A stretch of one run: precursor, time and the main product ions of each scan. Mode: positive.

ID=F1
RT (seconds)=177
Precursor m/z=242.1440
mass	relative abundance
196.0561	15.2
170.0815	14.1
168.0728	15.2
142.0925	20.3
124.0772	37.1
114.0963	55.1
114.0897	100.0
112.1117	46.6
96.0843	27.3
83.0851	21.4

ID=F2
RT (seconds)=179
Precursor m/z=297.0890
mass	relative abundance
279.1030	9.1
261.0959	19.0
215.1055	26.4
197.0832	8.6
181.1040	9.6
153.1030	9.1
113.0342	8.4
112.1136	100.0
111.0543	10.8
100.1122	18.0

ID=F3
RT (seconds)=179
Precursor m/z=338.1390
mass	relative abundance
297.1218	14.9
297.1072	13.9
294.1437	14.1
293.1507	69.1
282.1423	11.2
282.1082	9.5
281.1589	42.4
281.1470	100.0
210.1244	14.6
114.0915	16.2

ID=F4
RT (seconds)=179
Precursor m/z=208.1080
mass	relative abundance
163.1243	31.5
162.1265	50.8
148.1114	18.7
148.0735	17.3
127.0822	22.5
126.0924	17.1
107.0590	19.5
84.9598	100.0
81.0429	61.2
69.0455	20.5

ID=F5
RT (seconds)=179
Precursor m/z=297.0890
mass	relative abundance
215.1009	58.1
215.0898	25.8
174.1201	17.0
169.0934	39.4
163.0712	13.8
116.0735	21.0
114.0876	15.1
112.1133	100.0
111.0536	16.6
100.1142	19.6

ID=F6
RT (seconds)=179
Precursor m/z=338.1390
mass	relative abundance
297.1113	100.0
293.1521	71.4
293.1397	30.4
282.1499	19.9
281.1567	56.8
281.1436	85.6
210.1223	30.7
121.0451	17.0
114.0941	34.7
112.1108	23.8

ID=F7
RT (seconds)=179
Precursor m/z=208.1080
mass	relative abundance
190.1225	22.3
162.1327	40.3
162.1232	14.3
148.1133	24.0
146.0968	15.0
132.0803	23.7
127.0863	24.8
84.9667	21.4
84.9598	100.0
81.0455	54.6

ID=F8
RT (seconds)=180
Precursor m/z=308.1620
mass	relative abundance
262.1561	48.4
227.1053	100.0
209.0965	59.2
177.0741	28.4
148.0832	30.9
128.0689	54.4
123.0743	24.1
122.0778	24.8
114.0954	30.0
112.1131	35.2

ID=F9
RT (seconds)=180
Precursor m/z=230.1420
mass	relative abundance
198.0558	10.9
186.0984	13.9
157.0863	9.7
154.0655	11.3
149.0685	10.9
132.0283	9.5
112.1093	23.4
107.0506	100.0
96.0818	9.8
83.0879	15.7

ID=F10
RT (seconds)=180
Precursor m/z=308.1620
mass	relative abundance
281.1470	39.6
278.1564	33.1
262.1584	75.9
227.1038	49.9
226.1141	47.2
180.0628	32.6
152.1095	63.9
145.1131	36.5
128.0706	83.2
127.1230	100.0

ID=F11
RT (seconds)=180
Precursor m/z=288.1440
mass	relative abundance
252.1731	16.9
217.1080	16.4
207.0352	14.7
201.0727	21.2
169.0745	19.6
130.0803	24.1
114.0922	20.9
112.1136	100.0
110.1064	15.3
108.0572	21.4

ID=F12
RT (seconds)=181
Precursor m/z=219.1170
mass	relative abundance
147.1046	3.4
138.0563	93.0
137.0717	63.7
119.0608	4.2
109.0771	100.0
108.0691	7.3
94.0694	5.1
92.0482	4.4
83.0883	3.2
81.0453	20.6

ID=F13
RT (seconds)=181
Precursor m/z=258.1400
mass	relative abundance
158.0865	14.8
145.0866	12.0
122.0717	13.7
114.0996	16.8
114.0918	100.0
112.1109	23.1
112.0811	13.9
100.0796	34.1
96.0826	20.6
69.0705	12.3

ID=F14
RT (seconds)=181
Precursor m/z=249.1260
mass	relative abundance
233.0865	22.8
214.1622	25.3
191.0716	33.9
172.1123	28.4
168.1042	96.2
168.0958	32.6
150.0984	20.8
147.0466	100.0
137.0780	21.4
91.0553	44.2

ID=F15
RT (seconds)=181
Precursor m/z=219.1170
mass	relative abundance
147.1033	6.3
138.0560	97.2
137.0718	56.3
119.0618	4.3
109.0768	100.0
108.0682	5.2
105.0352	4.9
94.0655	5.7
92.0504	10.2
81.0459	30.3

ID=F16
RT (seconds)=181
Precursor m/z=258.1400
mass	relative abundance
178.1327	10.8
160.1170	13.4
154.1282	11.3
145.0773	12.3
114.0920	100.0
112.1143	35.8
111.0467	15.9
100.0773	13.9
96.0828	17.2
83.0845	13.4

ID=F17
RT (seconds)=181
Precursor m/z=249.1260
mass	relative abundance
233.0957	25.8
214.1594	38.4
191.0685	50.8
172.1127	25.2
168.1011	100.0
167.0892	27.4
147.0422	69.4
139.0582	35.5
139.0486	32.2
91.0568	40.9

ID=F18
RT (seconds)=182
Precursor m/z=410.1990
mass	relative abundance
410.1949	67.4
392.2198	100.0
293.1510	26.2
281.1511	26.2
254.1091	28.3
224.1612	32.7
154.1232	26.2
140.1066	27.4
114.1007	40.0
114.0916	48.6

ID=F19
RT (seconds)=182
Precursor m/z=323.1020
mass	relative abundance
293.1236	66.0
241.1263	100.0
241.1133	71.0
223.1261	64.3
196.0954	80.2
177.0767	59.3
138.0714	60.2
114.0948	62.6
112.1188	73.0
112.1094	65.3

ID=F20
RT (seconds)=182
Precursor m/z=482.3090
mass	relative abundance
454.3171	4.7
453.3121	8.5
423.2927	4.5
411.2632	12.0
410.2658	100.0
381.2571	7.1
381.2389	5.6
253.2010	7.4
253.1879	11.5
242.1414	20.3

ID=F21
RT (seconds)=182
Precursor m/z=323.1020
mass	relative abundance
279.1743	48.2
241.1230	70.0
223.1163	51.0
216.0701	58.7
189.0725	49.6
185.1039	44.7
159.0660	56.6
137.0735	100.0
112.1133	72.6
110.0795	46.8

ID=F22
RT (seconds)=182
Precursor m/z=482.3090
mass	relative abundance
482.3102	5.6
454.3136	7.0
423.3020	6.4
411.2700	19.5
410.2661	100.0
381.2444	14.7
253.2018	10.6
253.1901	8.7
242.1364	14.1
114.0901	5.2

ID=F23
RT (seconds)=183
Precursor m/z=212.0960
mass	relative abundance
165.0751	8.8
131.0805	15.6
130.0505	100.0
119.0558	12.2
119.0497	10.2
102.0548	19.8
91.0557	57.8
85.0321	23.5
85.0262	22.2
84.0465	9.4

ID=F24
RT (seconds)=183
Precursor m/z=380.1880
mass	relative abundance
308.1961	17.5
267.1919	9.6
266.1857	100.0
263.1368	9.3
252.0611	8.0
225.1552	8.8
176.0485	9.2
153.1480	8.4
143.0914	11.0
100.0756	16.2

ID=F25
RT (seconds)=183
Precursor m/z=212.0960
mass	relative abundance
167.0847	8.3
131.0545	8.3
130.0510	100.0
119.0532	9.4
102.0556	12.6
91.0556	70.9
85.0336	18.9
85.0277	33.5
84.0498	7.4
84.0429	15.9

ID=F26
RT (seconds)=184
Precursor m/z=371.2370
mass	relative abundance
244.2078	8.0
228.1613	5.2
227.1770	53.0
210.1501	41.7
209.1660	5.7
182.1543	6.5
131.1184	7.5
128.0702	5.8
114.0917	100.0
111.0415	5.5

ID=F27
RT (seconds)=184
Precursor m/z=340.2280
mass	relative abundance
322.2524	32.0
241.1545	100.0
223.1490	89.4
205.1405	25.5
196.1741	95.4
195.1872	29.2
128.0736	34.2
124.0765	34.8
114.0927	89.4
97.0641	26.2

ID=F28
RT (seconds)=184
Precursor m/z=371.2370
mass	relative abundance
255.1813	11.1
244.2028	11.9
227.1764	81.4
210.1590	19.8
210.1460	32.6
182.1543	13.7
128.0704	13.8
114.0965	78.3
114.0895	100.0
111.0429	13.0

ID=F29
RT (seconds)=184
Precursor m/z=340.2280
mass	relative abundance
241.1569	98.3
224.1341	39.4
223.1540	33.1
223.1413	40.6
205.1415	45.9
205.1316	25.7
196.1712	100.0
114.0926	56.8
97.0688	36.3
97.0621	24.0

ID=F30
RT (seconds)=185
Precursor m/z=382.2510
mass	relative abundance
251.1321	8.5
227.1753	13.7
224.1299	8.5
156.1074	7.2
114.0951	19.8
112.1148	14.8
101.1175	10.4
100.1176	62.2
100.1111	100.0
83.0858	21.3

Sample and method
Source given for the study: cover crops
Preparation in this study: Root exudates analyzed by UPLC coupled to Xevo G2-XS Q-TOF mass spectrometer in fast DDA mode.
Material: root exudate
Data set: CoverCrop RootExudates LCMS/MS DDA
Tags: cover crops
Repository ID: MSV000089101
